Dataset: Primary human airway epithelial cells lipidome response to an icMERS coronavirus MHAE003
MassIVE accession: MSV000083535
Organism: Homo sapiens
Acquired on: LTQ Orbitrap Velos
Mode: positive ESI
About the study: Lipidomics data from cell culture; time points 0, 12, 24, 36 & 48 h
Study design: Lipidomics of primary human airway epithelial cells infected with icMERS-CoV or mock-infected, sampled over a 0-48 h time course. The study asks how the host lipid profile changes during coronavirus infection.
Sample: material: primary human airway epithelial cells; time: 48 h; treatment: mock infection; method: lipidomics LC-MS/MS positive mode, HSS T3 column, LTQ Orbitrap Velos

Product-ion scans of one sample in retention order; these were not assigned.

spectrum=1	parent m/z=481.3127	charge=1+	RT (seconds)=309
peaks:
123.0546,1086
155.1419,373
157.0240,2457
215.1891,1075
229.2570,342
237.2183,431
273.3107,403
295.3402,363
353.3369,586
368.6660,496
369.3754,3237
387.2309,5551
403.9333,359
405.3385,9999
407.5012,351
421.4375,620
423.3162,6664
463.4439,1929
$$$$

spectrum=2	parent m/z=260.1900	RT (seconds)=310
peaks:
113.0888,1107
167.2182,466
169.0807,244
171.1892,209
179.2256,373
183.0982,272
185.1385,1592
195.1955,237
197.1978,2025
202.2534,447
207.2592,1747
213.1402,594
216.2739,273
225.1921,9999
232.2844,245
242.1885,1957
243.2248,8412
243.9355,306
$$$$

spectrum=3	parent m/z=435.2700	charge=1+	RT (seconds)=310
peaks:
143.0195,2824
213.2321,1000
221.1014,1061
255.2966,676
271.2942,736
281.3184,6181
293.2765,3674
303.2946,917
372.4199,1369
375.3523,1300
377.3780,2392
389.4651,821
390.4089,3257
400.4560,673
403.4683,4355
417.4576,9999
418.3878,2741
426.4587,771
$$$$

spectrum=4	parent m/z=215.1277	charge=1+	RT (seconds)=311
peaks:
97.1190,3903
99.1371,456
112.1332,383
123.1140,1422
137.1810,332
143.1570,279
155.1715,1100
156.2022,294
157.1165,805
170.1619,309
171.1611,390
179.1817,648
180.2323,1894
181.2002,886
186.2074,329
187.1760,2345
197.1886,9999
198.2043,2956
$$$$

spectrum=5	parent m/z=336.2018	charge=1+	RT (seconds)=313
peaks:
97.0894,1355
113.1474,1345
124.1268,348
131.0952,590
136.0756,2844
136.8875,529
139.0714,1134
141.1765,737
157.0877,322
162.0210,480
235.1479,342
242.2295,956
245.2649,772
262.3017,1492
301.2568,1094
304.3435,308
318.3414,9999
319.2442,3056
$$$$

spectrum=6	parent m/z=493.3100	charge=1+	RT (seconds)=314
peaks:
255.3223,1178
269.3244,1518
271.2870,2193
329.3547,1327
377.3583,1221
399.4057,3230
412.4263,2553
417.4128,3657
419.4981,3330
433.4590,1477
435.4653,9999
458.4360,1466
461.4527,2219
463.1091,1339
474.5749,1941
475.4884,7997
476.4592,1616
484.7243,1385
$$$$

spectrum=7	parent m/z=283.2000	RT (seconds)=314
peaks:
111.1278,436
119.1053,948
123.1656,214
129.0930,230
137.0671,318
169.2074,252
177.1064,255
195.2278,301
207.1627,2276
207.8621,340
223.2673,817
237.2695,823
247.3094,710
251.3040,1721
265.2762,9999
266.1422,610
$$$$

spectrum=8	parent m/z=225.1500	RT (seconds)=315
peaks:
111.1352,641
121.1389,261
123.0100,457
137.1441,342
147.1672,416
149.1664,435
162.1957,3081
163.0498,246
165.1637,897
167.1846,717
180.1670,1592
180.9359,305
193.1961,890
197.2367,936
207.2524,9999
208.2550,1147
$$$$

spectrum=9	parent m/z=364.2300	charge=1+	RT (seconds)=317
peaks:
97.1344,1741
111.1365,1925
113.0783,6650
123.0971,2435
137.0769,1164
171.1610,1290
227.2474,1373
245.2091,1002
271.2408,1027
283.1330,2381
290.3291,2531
301.1475,3708
304.3751,1147
319.3094,4980
329.3209,1653
332.3691,1421
346.3325,9999
347.2837,2614
$$$$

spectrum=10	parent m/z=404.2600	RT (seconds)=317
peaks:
109.1478,992
111.1053,860
123.0778,1802
137.1464,840
157.1506,957
169.1917,1753
183.1503,856
195.2397,969
197.1974,892
223.2323,1011
255.2829,879
323.2668,2043
330.3390,2182
341.2806,9999
359.3136,3647
369.2023,1802
386.3658,5175
387.3291,3945
$$$$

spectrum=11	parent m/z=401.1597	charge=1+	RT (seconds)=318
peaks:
119.1537,741
197.2057,236
247.1864,203
253.3048,206
265.2335,9999
265.8683,1163
269.2581,227
313.3508,373
327.3953,308
355.3660,263
382.4243,307
383.4558,9130
$$$$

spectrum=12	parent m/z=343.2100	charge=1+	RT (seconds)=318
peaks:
123.0460,1399
137.0629,1058
138.1465,1337
165.1824,508
173.0780,379
183.1787,1836
197.2240,527
213.2698,576
225.1980,747
239.2414,2219
239.8571,372
243.2665,1145
253.0081,511
267.2903,1701
285.3562,1324
296.2913,559
297.3607,1382
325.3572,9999
$$$$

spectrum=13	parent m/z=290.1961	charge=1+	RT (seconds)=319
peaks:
113.1245,1130
123.1087,514
169.1718,3781
171.1355,9999
171.9817,812
191.1151,633
195.1563,378
209.1498,1961
227.1926,1568
231.8425,483
234.2322,555
245.2218,2737
246.1404,347
254.3042,704
271.2764,775
272.3078,5541
273.2046,6733
274.0352,482
$$$$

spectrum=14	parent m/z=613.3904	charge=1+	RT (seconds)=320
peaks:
157.1661,1279
181.1435,2588
215.1252,3296
289.2505,1360
355.1895,1164
356.1531,2715
357.1765,3125
358.2394,3203
467.4355,1352
483.3872,936
485.4741,1149
519.4204,4646
537.3970,9999
539.4434,1515
553.6038,1669
555.4741,3935
581.4288,1654
595.5450,2744
$$$$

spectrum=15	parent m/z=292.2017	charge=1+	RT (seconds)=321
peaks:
97.1356,313
109.1063,525
125.0389,297
162.2040,512
209.2458,8559
210.0157,392
256.2381,1378
260.2632,1335
264.1440,342
274.3057,9999
275.2976,4985
$$$$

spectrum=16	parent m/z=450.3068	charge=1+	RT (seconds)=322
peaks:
97.1244,2619
99.1280,2680
109.1293,2551
113.1545,1258
115.1521,2076
137.1323,2036
141.1874,1290
153.0915,1194
157.1547,2925
181.2317,2012
329.2371,2968
369.2799,5039
373.3585,1302
387.3562,7851
405.3095,6962
415.4308,2741
432.4800,9999
433.4188,9228
$$$$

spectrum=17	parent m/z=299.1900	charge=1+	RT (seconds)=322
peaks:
123.1525,386
135.1368,315
140.1552,539
156.1935,273
171.0042,875
183.2361,369
199.2426,750
209.1131,245
225.2347,455
227.1003,260
243.2379,305
253.2218,3020
254.2528,1226
263.1912,2063
267.2437,1410
281.2552,9999
282.1122,721
284.2321,407
$$$$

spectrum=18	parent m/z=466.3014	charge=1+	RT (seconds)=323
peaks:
99.0765,1734
111.1309,1362
113.0376,2162
123.0681,3911
137.1515,1254
155.1829,1478
157.0932,2734
181.2229,1565
369.3862,1765
385.2414,5268
392.4424,1673
403.3226,6401
421.3322,2690
431.4596,1638
434.4183,1988
447.6687,1423
448.4177,9999
449.3191,3276
$$$$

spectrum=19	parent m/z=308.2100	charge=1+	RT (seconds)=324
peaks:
99.1367,1278
125.1279,528
140.1818,609
154.1998,504
155.1270,860
179.1656,524
180.2053,693
206.2323,628
217.2082,395
224.2611,468
245.1844,461
250.2171,1479
262.3116,1158
266.2909,723
272.3280,810
276.2881,1126
290.2548,9999
291.2583,3808
$$$$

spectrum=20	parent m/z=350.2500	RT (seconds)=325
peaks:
97.0645,509
101.8876,359
113.0597,761
121.1011,494
123.0804,822
125.0949,392
127.0744,514
140.1433,2553
249.1246,531
266.1498,2308
291.0138,314
292.2016,9999
302.1895,361
304.2069,388
332.1955,1766
$$$$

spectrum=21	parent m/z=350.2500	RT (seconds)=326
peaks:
97.1343,713
99.0913,1020
101.1163,782
113.0766,1175
123.1393,661
187.1644,700
250.2895,632
269.2513,842
276.2620,851
287.2666,2702
292.3308,9999
305.3370,2035
314.3241,796
315.3539,595
318.3064,590
331.3532,581
332.3306,9896
333.2639,2519
$$$$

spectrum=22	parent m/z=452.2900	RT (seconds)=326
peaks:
99.0597,1837
121.0488,1139
123.1397,3396
165.1461,1203
355.3543,987
365.3851,1036
371.4413,1412
373.4468,1006
379.3559,929
389.4325,2484
392.4249,1307
394.4011,9189
407.4133,3254
417.3959,1175
420.2284,1651
433.8088,1297
434.4661,9999
435.3940,8114
$$$$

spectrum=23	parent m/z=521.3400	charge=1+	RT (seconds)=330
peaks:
97.0646,1516
100.1118,1211
113.0599,911
123.0803,2846
151.0724,9999
181.0828,1171
195.0989,3120
197.1163,1218
209.1139,869
227.1243,3364
255.1173,1810
256.1215,1081
263.1612,7255
265.1750,1218
295.1873,5624
339.2135,6083
485.3563,4155
521.3326,1832
$$$$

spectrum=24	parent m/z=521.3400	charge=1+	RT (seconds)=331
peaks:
123.1527,488
181.2099,388
215.1041,621
255.1903,414
295.2903,604
339.3306,1472
409.2604,651
427.3216,1092
445.4475,1459
447.4011,804
458.3505,392
463.4131,1204
485.5203,9999
486.5250,358
489.3895,3066
494.3083,317
503.5240,2014
504.4141,327
$$$$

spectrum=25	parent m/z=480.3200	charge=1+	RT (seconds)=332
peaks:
121.0633,1556
123.0862,3454
127.1177,1861
155.1216,2424
157.0533,1631
339.3693,1794
365.3359,8891
383.3612,2320
399.3440,8080
403.4424,1684
404.3808,2408
417.3524,6113
422.3992,2832
435.3907,1560
445.3952,1518
461.4290,2290
462.4025,9999
463.3277,3122
$$$$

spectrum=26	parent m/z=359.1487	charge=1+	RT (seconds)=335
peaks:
91.0751,2783
97.1153,1504
105.0596,729
109.0720,393
123.0742,273
127.0361,2927
145.0432,1907
189.1394,337
195.1892,327
201.1531,493
219.1809,899
231.1721,929
249.1644,3703
251.1530,9999
251.7635,1085
267.2084,6201
341.2750,5136
342.2704,495
$$$$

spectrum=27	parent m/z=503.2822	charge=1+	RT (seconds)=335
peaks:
137.0571,958
139.0728,1003
179.1041,785
181.0834,2140
195.0989,4309
197.1146,1545
239.1252,2043
253.1409,5253
255.1197,1306
297.1672,1698
311.1826,4985
313.1621,973
313.1986,792
369.2247,1444
371.2093,2524
429.2456,3652
443.2975,3481
503.2780,9999
$$$$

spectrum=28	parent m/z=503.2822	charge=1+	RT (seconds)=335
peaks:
181.1124,1362
195.1491,3960
197.1765,970
239.2198,1384
253.2297,5952
255.2066,1243
297.2590,1125
311.2946,6166
313.2768,1532
325.3036,912
365.4531,828
369.3601,2932
371.3378,5483
383.4063,698
429.4146,9999
443.4399,6747
471.3458,1104
485.4330,1449
$$$$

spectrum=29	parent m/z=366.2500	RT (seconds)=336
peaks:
113.0596,204
127.0749,339
251.1033,246
320.1965,1393
321.1996,9999
334.1747,263
348.2156,309
$$$$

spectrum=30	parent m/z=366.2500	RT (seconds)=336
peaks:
99.1304,304
292.3140,275
295.3254,207
320.2954,1985
321.3071,9999
322.0622,580
334.3106,695
348.3758,1843
$$$$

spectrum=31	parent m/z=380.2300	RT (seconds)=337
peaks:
119.0851,338
140.1431,434
293.2033,260
334.2123,1329
335.2150,9999
$$$$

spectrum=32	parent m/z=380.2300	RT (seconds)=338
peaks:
292.3599,401
334.4064,1432
335.4151,9999
345.3719,526
348.4132,297
362.3266,2041
363.3119,474
$$$$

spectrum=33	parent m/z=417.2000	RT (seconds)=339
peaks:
123.1349,1078
211.1996,1139
255.2254,1055
265.2780,2228
283.1183,857
285.3290,878
325.3318,613
329.3397,2240
353.3508,2004
359.2582,1627
369.3880,870
371.3656,2768
372.3169,2990
382.3878,929
385.4202,1597
398.4564,2815
399.3859,9999
400.3416,2098
$$$$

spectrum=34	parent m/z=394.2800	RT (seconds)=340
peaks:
99.1347,6450
101.0748,2046
113.1553,1708
115.0557,1836
141.1359,2046
143.1779,1854
157.1568,2176
171.2168,1996
278.3347,1681
297.3124,5087
331.2332,7514
335.4054,1074
343.3072,1720
346.4224,3564
348.4145,1648
349.3752,6230
362.4023,1147
377.3935,9999
$$$$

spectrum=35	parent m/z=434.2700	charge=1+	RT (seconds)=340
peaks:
109.0787,1550
113.1155,1500
123.0332,3178
141.0549,1590
181.2310,1171
292.3542,1146
337.3443,1765
353.4254,2551
357.3418,1229
359.3899,1168
371.3595,5639
376.3866,1255
389.4070,4987
399.4405,4052
402.4507,1606
404.3947,2746
416.3825,9999
417.3110,6078
$$$$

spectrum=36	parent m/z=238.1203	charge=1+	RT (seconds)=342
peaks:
124.1342,233
156.1940,9999
166.2140,739
167.0931,203
178.1714,1183
179.1509,361
180.1299,2276
181.2141,289
192.2407,366
220.2520,2614
221.1889,609
$$$$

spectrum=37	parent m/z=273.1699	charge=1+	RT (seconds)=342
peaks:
138.1835,797
151.1986,311
160.1737,518
171.1962,4316
172.1764,278
183.2093,700
197.1865,368
199.2438,645
215.1989,1221
216.1979,845
225.9803,281
227.1945,803
231.2351,864
237.1585,613
241.2787,780
245.3102,513
255.2238,4995
256.2348,9999
$$$$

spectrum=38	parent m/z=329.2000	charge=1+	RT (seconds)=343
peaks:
97.1256,2176
99.0771,1413
113.1495,1221
123.1171,6215
155.1850,981
181.1998,968
197.1492,1238
213.0245,1986
228.2755,2534
253.1014,1784
255.2067,2905
256.2398,978
266.3087,1189
271.3081,1185
283.2728,2539
297.2473,7577
311.2938,9999
312.3183,1587
$$$$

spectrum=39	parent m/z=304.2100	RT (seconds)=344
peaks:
113.1553,1028
137.1351,774
161.0489,912
163.2012,771
171.1224,2063
175.1003,782
182.9290,886
185.1415,1378
211.1990,1114
216.2497,720
241.2588,2010
242.0299,699
248.1813,872
251.3055,632
261.3192,556
272.2967,2627
287.3094,9999
288.1524,557
$$$$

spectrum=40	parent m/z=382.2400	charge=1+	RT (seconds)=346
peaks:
140.1832,513
231.2677,845
234.2953,546
241.1815,1450
242.1677,651
252.0490,668
279.3297,509
309.3738,618
312.7867,788
322.3124,1622
324.3720,540
337.3800,3540
347.4169,1407
350.3892,3418
363.7237,834
364.4240,9999
365.3491,4184
367.4370,640
$$$$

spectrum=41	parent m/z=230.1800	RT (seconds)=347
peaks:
107.0490,8724
124.0756,3863
124.1196,993
127.0947,972
132.1021,1875
140.1064,1185
170.1167,861
173.0952,854
174.0395,820
195.1377,1868
201.0900,1004
201.1256,747
202.0847,4024
212.1623,1063
213.0907,3765
213.1142,4100
213.1714,1067
230.1797,9999
$$$$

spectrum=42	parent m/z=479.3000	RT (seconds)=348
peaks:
160.1612,3484
233.2367,2019
305.3183,2030
325.3576,3117
337.3382,3593
366.4189,2264
375.4170,8500
377.3455,2351
385.4182,1878
403.4468,3359
419.4114,1959
421.4067,4445
433.4294,1565
434.4553,1822
447.4304,2500
460.5644,3901
461.4673,9999
462.3889,1398
$$$$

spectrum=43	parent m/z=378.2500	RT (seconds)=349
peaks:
94.1063,1297
99.0805,2179
132.9420,1504
140.1454,1589
164.0110,1046
164.8021,1179
214.8523,1271
217.2335,1360
256.7466,1190
292.2021,5591
360.2275,9999
$$$$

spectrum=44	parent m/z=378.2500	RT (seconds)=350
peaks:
113.1102,505
115.0378,500
121.1445,368
123.1415,1312
157.1237,969
262.2975,470
264.3218,355
292.2682,4775
303.3167,519
304.3229,673
315.3449,816
318.3731,363
319.3462,604
320.2575,959
333.4061,1426
346.3679,445
360.3611,9999
361.2880,9247
$$$$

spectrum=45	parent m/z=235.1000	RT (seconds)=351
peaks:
121.1082,228
161.1454,366
175.1506,470
177.1749,661
179.1671,241
189.2091,786
191.1890,214
193.1936,1021
207.1471,289
217.1080,9999
217.7865,1227
$$$$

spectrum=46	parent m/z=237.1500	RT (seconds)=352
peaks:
123.1336,1169
137.1746,784
141.1418,298
149.1754,249
151.0280,363
153.1963,264
159.1681,420
163.1895,684
177.2287,1836
178.2108,260
179.2304,4733
181.1704,888
195.1763,3647
201.2106,1349
205.2205,359
209.2114,588
219.2423,9999
219.8566,1529
$$$$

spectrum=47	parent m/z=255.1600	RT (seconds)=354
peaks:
123.0707,2031
137.0720,1848
139.1725,632
140.1536,1026
143.1729,643
153.1499,536
154.1142,2522
155.0773,995
177.2250,583
195.1781,5790
197.1590,1440
209.1798,1470
213.1618,572
219.2227,1272
223.1456,1056
236.1258,924
237.2183,9999
240.2963,543
$$$$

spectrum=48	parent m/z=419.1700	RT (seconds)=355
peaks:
100.1307,985
271.2177,362
292.3088,2093
320.3530,1963
343.4045,398
344.3955,286
356.3583,490
359.3420,569
360.3967,304
361.4380,1031
362.3872,256
374.4084,9999
383.4282,258
384.3818,567
387.3959,340
400.4189,433
401.4706,3669
402.3658,1038
$$$$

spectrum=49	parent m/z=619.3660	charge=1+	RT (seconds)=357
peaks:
181.0834,1154
195.0990,2320
197.1146,912
239.1254,1337
253.1410,3293
255.1567,1416
297.1671,1774
311.1826,4963
313.1625,926
355.2086,1698
369.2245,5014
413.2505,1648
427.2667,5751
485.3081,2702
487.2852,1968
499.3240,1598
545.3280,3518
619.3647,9999
$$$$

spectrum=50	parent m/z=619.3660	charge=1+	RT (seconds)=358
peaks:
195.1797,1294
253.2248,2475
255.3006,2185
297.2803,1439
311.3330,4606
355.4236,1791
369.3768,6845
413.5001,1249
427.4324,8334
441.4858,1217
481.4939,1193
485.5101,5551
487.4673,4211
499.5302,3686
545.5173,9999
559.5628,4365
587.4942,1305
601.5050,1283
$$$$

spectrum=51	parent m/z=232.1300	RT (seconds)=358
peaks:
94.9303,220
106.0605,215
125.1624,300
134.9825,320
167.2049,441
169.9940,207
173.1798,276
174.2247,438
176.1640,503
176.8451,266
186.2183,716
187.1255,339
197.1699,1185
198.1621,353
214.2661,3291
215.1866,9999
$$$$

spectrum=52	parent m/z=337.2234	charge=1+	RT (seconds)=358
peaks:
226.1296,1404
236.1024,281
254.1133,1649
292.2025,1476
293.1748,257
293.2052,9999
$$$$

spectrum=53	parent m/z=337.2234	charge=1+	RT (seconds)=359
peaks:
236.2320,247
254.2324,1140
292.3308,1221
293.3582,9999
320.3513,918
321.3188,2086
$$$$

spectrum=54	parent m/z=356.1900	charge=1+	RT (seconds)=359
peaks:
123.1574,842
181.2155,776
183.2329,748
268.3354,678
282.2607,741
293.3304,1971
296.3316,1159
297.3466,1009
298.3280,1778
310.3397,1206
311.2963,4597
320.3159,1151
321.3628,2047
324.3296,1428
337.4188,1719
338.3423,8998
339.2971,9999
341.3929,1166
$$$$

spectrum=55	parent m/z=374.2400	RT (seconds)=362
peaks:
113.0507,895
123.0851,977
216.2586,666
227.2581,808
253.2397,1075
255.3013,962
290.2801,1642
291.3329,5965
297.1769,697
311.3077,9999
314.2792,1087
318.3783,945
328.3636,908
329.3235,3464
339.2881,1684
356.3880,6954
357.3107,7446
358.2737,850
$$$$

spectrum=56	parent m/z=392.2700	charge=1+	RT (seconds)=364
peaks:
97.0647,450
99.0441,664
100.1121,290
111.0801,229
113.0598,495
123.0800,228
137.0954,205
140.1433,240
185.1284,603
289.2014,1590
290.2041,873
292.2015,9999
307.2120,4370
308.2159,2073
350.2056,267
373.2581,1327
374.2653,897
392.2714,1448
$$$$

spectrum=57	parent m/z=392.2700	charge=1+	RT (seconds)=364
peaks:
113.1240,292
123.1531,301
289.3632,1219
292.3441,9999
293.3074,467
329.3135,2058
346.6526,233
373.4283,2602
374.4274,2839
$$$$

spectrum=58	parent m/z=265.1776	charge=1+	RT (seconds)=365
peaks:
111.0182,636
119.1133,1855
123.0716,1049
129.0181,1898
149.1421,1145
151.1678,517
153.1799,831
169.1948,420
189.1712,751
195.1724,2002
207.1976,1323
219.2668,2046
223.2379,687
229.1918,1199
232.2087,684
233.2572,6845
247.2592,9999
248.2921,568
$$$$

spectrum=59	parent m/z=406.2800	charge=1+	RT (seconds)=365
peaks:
99.1199,999
113.1146,640
123.1236,882
155.1263,503
157.1026,481
276.3165,658
304.2360,9999
304.9986,864
322.2813,920
330.3601,892
332.3618,1221
343.3026,2359
360.2953,1767
361.2831,3488
371.3013,558
387.4290,501
388.3721,5297
389.3064,2058
$$$$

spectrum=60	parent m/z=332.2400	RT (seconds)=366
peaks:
113.1124,2739
123.1499,1116
141.1813,339
151.1344,2414
169.1717,9999
211.2203,681
215.1732,373
232.1105,398
251.2649,482
258.2758,2920
269.2014,2702
272.3112,513
287.2512,2237
297.3137,615
300.2669,545
304.2954,444
314.3460,5410
315.2755,2849
$$$$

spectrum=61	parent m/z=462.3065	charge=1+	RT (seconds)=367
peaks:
123.0803,1573
320.2743,953
334.3853,2108
353.3021,989
369.2650,5629
376.3988,3833
386.7214,1880
387.4293,2666
399.4161,1606
400.3893,2805
403.4355,1628
405.4439,4416
418.4369,3364
427.4710,1075
431.4904,1955
444.4772,2170
445.4678,9999
446.3398,8617
$$$$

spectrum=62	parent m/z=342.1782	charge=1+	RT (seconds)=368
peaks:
140.1361,305
170.0988,238
213.0280,2091
221.1697,269
237.2897,272
244.2412,314
258.2269,312
265.3218,320
272.2564,213
279.2512,688
296.2486,377
297.2740,2149
307.3616,970
308.1076,218
324.3367,2512
325.2212,9999
326.0977,302
327.3535,363
$$$$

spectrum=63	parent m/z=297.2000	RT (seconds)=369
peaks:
102.1348,1019
138.1300,284
139.1140,271
179.2032,213
195.1557,723
196.1776,9999
219.2564,818
227.2854,242
251.2942,649
253.3123,2086
261.2656,857
265.2287,6977
266.0282,514
269.2461,262
278.3277,471
279.3026,7026
280.2276,359
$$$$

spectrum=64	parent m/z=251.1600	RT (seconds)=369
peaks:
121.1579,331
123.1026,3801
129.0610,624
140.1425,806
147.1326,373
149.1414,541
151.1552,529
173.2055,406
179.1278,357
187.2366,773
191.1756,1461
193.1828,945
195.2326,559
205.1716,1157
209.2014,1117
215.1884,1886
223.2496,812
233.2408,9999
$$$$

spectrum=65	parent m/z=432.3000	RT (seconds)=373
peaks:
121.0907,757
123.0529,1003
183.2209,887
193.2284,764
195.1856,987
329.2801,1378
344.2867,783
351.3764,1655
359.3607,1120
369.2892,4733
372.3194,1017
374.3907,964
386.3680,976
387.2894,8276
397.4160,2240
400.3093,1283
414.3477,7880
415.3322,9999
$$$$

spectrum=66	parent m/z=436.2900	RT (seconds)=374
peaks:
99.1218,503
113.0622,443
255.1891,441
278.2873,380
336.6508,542
337.4138,663
360.4469,615
373.4048,5742
374.2297,455
378.4115,2402
387.2546,507
391.4440,8935
395.9214,413
401.3522,1047
404.4060,987
418.4422,9999
419.4034,2849
420.4384,435
$$$$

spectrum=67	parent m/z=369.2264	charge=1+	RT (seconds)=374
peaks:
123.0956,1001
137.1251,904
169.1993,1153
179.0997,1211
223.2492,950
235.2890,975
237.2648,1379
253.2204,808
281.2852,1402
295.2854,2707
309.2798,2746
311.2905,2744
323.3567,1238
333.2912,951
337.2379,4636
351.3424,9999
352.3163,2898
354.3786,1366
$$$$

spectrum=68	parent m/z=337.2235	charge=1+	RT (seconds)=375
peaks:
91.0541,1157
95.0856,261
123.0802,514
136.0523,692
137.0560,318
137.0956,271
140.1436,266
152.0526,236
208.1154,242
231.0791,722
252.1338,4111
253.1372,9999
259.0750,294
277.1770,473
292.2005,748
309.1988,660
319.1845,1964
320.1997,414
$$$$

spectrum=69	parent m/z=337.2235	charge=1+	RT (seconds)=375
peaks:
123.1183,225
165.2018,221
252.2213,1361
253.2240,2954
279.2988,371
291.2281,275
292.3238,887
309.3197,1520
319.3154,9999
320.3204,8778
321.3568,348
$$$$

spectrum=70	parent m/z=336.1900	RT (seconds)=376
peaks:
136.1055,291
308.3471,1763
318.3256,9999
319.0162,1402
$$$$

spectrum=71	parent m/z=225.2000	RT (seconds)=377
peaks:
113.0738,714
125.0622,347
127.1349,220
139.1106,279
147.1301,500
149.1223,1013
151.1304,574
155.1449,9584
169.1950,537
179.2031,1256
183.1841,242
189.2151,2566
193.2279,373
197.1788,489
207.1775,9999
208.2079,4692
209.0094,332
$$$$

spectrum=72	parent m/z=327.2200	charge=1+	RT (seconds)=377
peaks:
123.0808,999
137.1402,564
153.1672,315
195.2059,317
211.2425,590
225.2253,425
235.2575,505
239.2472,853
251.1396,638
253.1932,861
259.2215,554
267.3374,2296
291.2984,768
295.3105,9999
296.2346,622
299.3210,339
309.3383,6284
310.2849,774
$$$$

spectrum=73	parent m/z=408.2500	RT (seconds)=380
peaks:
143.1537,348
292.2556,9999
292.8788,801
305.2532,239
332.3523,2751
345.2221,348
360.3510,1354
361.3463,663
362.2884,574
363.3173,425
389.3944,410
390.3810,861
391.2921,437
$$$$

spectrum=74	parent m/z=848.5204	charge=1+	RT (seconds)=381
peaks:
199.1777,1003
331.2640,646
375.2898,460
459.4641,345
503.4298,497
529.3356,279
547.4230,365
573.5717,319
591.4362,496
617.6005,268
635.5791,298
661.5846,804
663.9101,228
679.5355,881
705.6271,354
749.6608,1605
767.6326,9999
768.7192,282
$$$$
